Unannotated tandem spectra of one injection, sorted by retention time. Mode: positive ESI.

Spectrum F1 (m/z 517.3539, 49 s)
m/z	intensità
517.3528	999
508.8391	508
452.7750	210
277.2155	131
233.1893	86
221.1366	39
209.1155	30
177.1121	84
165.0914	48
147.0798	31
133.0858	125
121.0644	67
89.0606	90
57.0725	41

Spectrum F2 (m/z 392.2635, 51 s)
m/z	intensità
392.2611	999
383.7504	549
327.6940	143
277.2206	330
235.1200	121
206.1142	45
191.0877	109
165.0879	102
147.0769	58
133.0957	55
121.0651	78
89.0547	45
87.0449	155
57.0731	106

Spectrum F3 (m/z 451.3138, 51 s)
m/z	intensità
451.3134	999
442.8002	874
386.7382	432
378.2245	84
277.2156	216
233.1898	154
221.1367	61
209.1182	72
177.1123	140
165.0905	144
133.0857	209
121.0651	206
89.0607	180
57.0727	178

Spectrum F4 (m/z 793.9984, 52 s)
m/z	intensità
777.5063	999
777.4472	666
665.3063	462
335.2203	328
59.0642	567

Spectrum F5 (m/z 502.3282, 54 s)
m/z	intensità
502.3300	999
493.8190	388
485.3109	135
467.3036	47
437.7559	129
373.1860	71
277.2171	92
233.1875	59
165.0905	41
147.0763	32
133.0855	46
121.0644	45
89.0611	38
57.0729	39

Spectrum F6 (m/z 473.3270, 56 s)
m/z	intensità
473.3268	999
465.3163	53
464.8134	758
408.7512	341
400.2392	49
277.2169	174
233.1903	132
221.1387	57
177.1122	116
165.0917	86
133.0860	199
121.0651	142
89.0606	128
57.0728	103

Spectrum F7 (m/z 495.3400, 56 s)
m/z	intensità
495.3386	999
487.3260	39
486.8249	665
430.7634	274
277.2166	143
233.1902	90
209.1171	40
177.1123	100
165.0916	55
147.0806	41
133.0860	142
121.0648	93
89.0605	90
57.0720	65

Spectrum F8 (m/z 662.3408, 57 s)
m/z	intensità
647.4219	143
645.4098	999
277.2076	94
231.1665	171
177.0972	150
133.0851	324
103.0368	171

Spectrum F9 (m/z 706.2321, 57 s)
m/z	intensità
669.4202	999
231.1783	98
165.0942	248
133.0862	111
59.0640	544

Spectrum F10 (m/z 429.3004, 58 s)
m/z	intensità
429.3032	999
421.2886	55
420.7890	828
364.7256	308
356.2117	67
277.2162	175
233.1894	140
209.1173	84
177.1124	131
165.0899	145
133.0867	212
121.0648	213
89.0611	139
57.0726	230

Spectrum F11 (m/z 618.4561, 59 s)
m/z	intensità
603.4146	999
573.3535	115
277.2218	239
277.1996	159
177.1105	127
133.0632	166
121.0704	158
73.0371	164

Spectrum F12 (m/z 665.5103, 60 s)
m/z	intensità
648.4379	999
604.4138	56
536.3143	156
535.3115	54
322.2466	80
321.2424	61
278.2200	248
277.2166	234
234.1936	107
233.1902	133
177.1126	133
165.0912	55
133.0864	208
89.0613	85

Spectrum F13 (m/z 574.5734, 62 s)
m/z	intensità
559.3826	999
557.3647	946
529.3471	395
417.2085	585
335.2206	196
319.2332	115
277.2232	179
277.2068	60
275.1966	392
219.0822	170
209.1171	217
177.1183	276
133.0854	256
59.0618	82

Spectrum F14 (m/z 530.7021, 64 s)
m/z	intensità
515.3635	999
515.3340	214
513.3538	961
403.2358	158
321.2484	169
277.2099	131
219.0833	70
177.1135	63
133.0845	54
121.0682	104
59.0610	217
57.0735	107

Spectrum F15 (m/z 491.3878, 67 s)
m/z	intensità
474.3396	999
473.3469	56
362.2142	186
361.2122	176
360.2051	58
280.2247	52
278.2207	73
277.2173	51
235.1923	37
233.1864	37
178.1199	40
177.1131	51
166.0951	41
122.0670	35

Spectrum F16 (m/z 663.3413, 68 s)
m/z	intensità
647.4379	999
647.4067	836
535.3099	320
309.1918	122
277.2161	337
233.1880	422
87.0441	97
73.0279	30

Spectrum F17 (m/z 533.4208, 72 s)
m/z	intensità
516.3597	999
404.2361	354
403.2320	138
322.2453	78
278.2190	210
277.2163	105
234.1926	119
233.1894	59
209.1165	47
177.1113	77
165.0899	77
133.0855	143
121.0643	75
89.0602	78

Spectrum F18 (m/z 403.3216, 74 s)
m/z	intensità
386.2867	999
278.2173	54
274.1601	455
273.1577	578
272.1609	138
272.1465	52
167.0954	45
166.0921	51
165.0926	41
135.1012	48
134.0913	56
123.0701	57
122.0671	94
89.0588	67

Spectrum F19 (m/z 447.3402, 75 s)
m/z	intensità
447.3407	988
430.3136	999
429.3051	59
318.1883	330
317.1860	245
316.1822	111
234.1935	41
167.0984	28
166.0922	32
165.0917	47
133.0837	56
122.0681	40
121.0652	42
89.0604	32

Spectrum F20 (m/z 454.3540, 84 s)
m/z	intensità
454.3531	999
437.3578	131
283.1633	423
277.2209	52
88.1135	303
88.0814	118

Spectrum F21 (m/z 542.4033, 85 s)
m/z	intensità
542.4092	999
102.1301	20
88.1133	340

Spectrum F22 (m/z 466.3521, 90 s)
m/z	intensità
466.3501	999
100.1126	297
89.0592	18
83.0864	21

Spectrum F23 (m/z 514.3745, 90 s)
m/z	intensità
514.3781	999
497.3452	219
415.2076	106
414.7617	166
406.2443	98
359.2035	138
327.2047	34
303.2365	75
271.1534	65
259.2078	51
133.0870	34
119.0841	35
100.1103	50
88.1152	102

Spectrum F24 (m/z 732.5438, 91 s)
m/z	intensità
732.5438	999
715.5269	22
715.3672	34
715.3394	8
714.4025	18
603.3942	10
603.2520	8
602.2471	7
547.3261	107
397.2354	6
289.0744	7
184.0729	15
177.1120	18
133.0859	31

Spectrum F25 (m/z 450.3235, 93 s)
m/z	intensità
441.8090	999
433.1592	321
385.7508	103
364.7253	101
177.1111	70
165.0904	68
147.1119	43
133.0880	152
121.0672	116

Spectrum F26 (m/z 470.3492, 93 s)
m/z	intensità
470.3475	999
453.3265	160
370.7307	166
362.2204	260
315.1858	136
315.1721	54
303.2363	26
285.1787	51
259.2093	32
227.1272	23
177.1149	20
133.0850	62
89.0608	62
88.1147	140

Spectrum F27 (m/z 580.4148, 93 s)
m/z	intensità
580.4197	999
563.3425	39
480.7952	300
472.2867	160
397.2339	33
265.1637	27
221.1373	12
199.1314	62
184.0727	325
177.1128	87
155.1052	7
133.0888	102
89.0605	69
86.0980	10

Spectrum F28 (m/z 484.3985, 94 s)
m/z	intensità
484.4002	999
467.3340	298
361.2781	14
317.2446	39
209.1172	11
161.0994	46
102.1292	103
100.1162	15
88.1144	417
83.0883	27

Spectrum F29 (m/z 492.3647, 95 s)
m/z	intensità
492.3647	999
490.7881	69
483.8572	17
475.3180	51
475.2826	68
459.2692	50
392.7498	470
384.2397	357
221.1321	87
199.1252	22
177.1102	88
155.1048	39
133.0865	125
89.0613	74

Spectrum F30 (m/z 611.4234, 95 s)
m/z	intensità
611.4163	999
602.9095	60
602.8990	27
546.8458	13
518.8113	137
355.0824	21
209.1254	24
177.1098	22
133.0839	19
89.0598	36
87.0487	15

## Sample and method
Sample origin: Rattus norvegicus
Study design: Rats selectively bred for low (LCR) or high (HCR) running capacity were sampled at rest or after 10 minutes of exercise. Mitochondria isolated from gastrocnemius muscle were profiled by lipidomics-style LC-MS. The design compares exercise versus rest and the two lines.
Sample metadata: strain: low capacity runner (LCR); material: isolated skeletal muscle mitochondria (gastrocnemius); treatment: rest (no exercise); method: positive mode
Data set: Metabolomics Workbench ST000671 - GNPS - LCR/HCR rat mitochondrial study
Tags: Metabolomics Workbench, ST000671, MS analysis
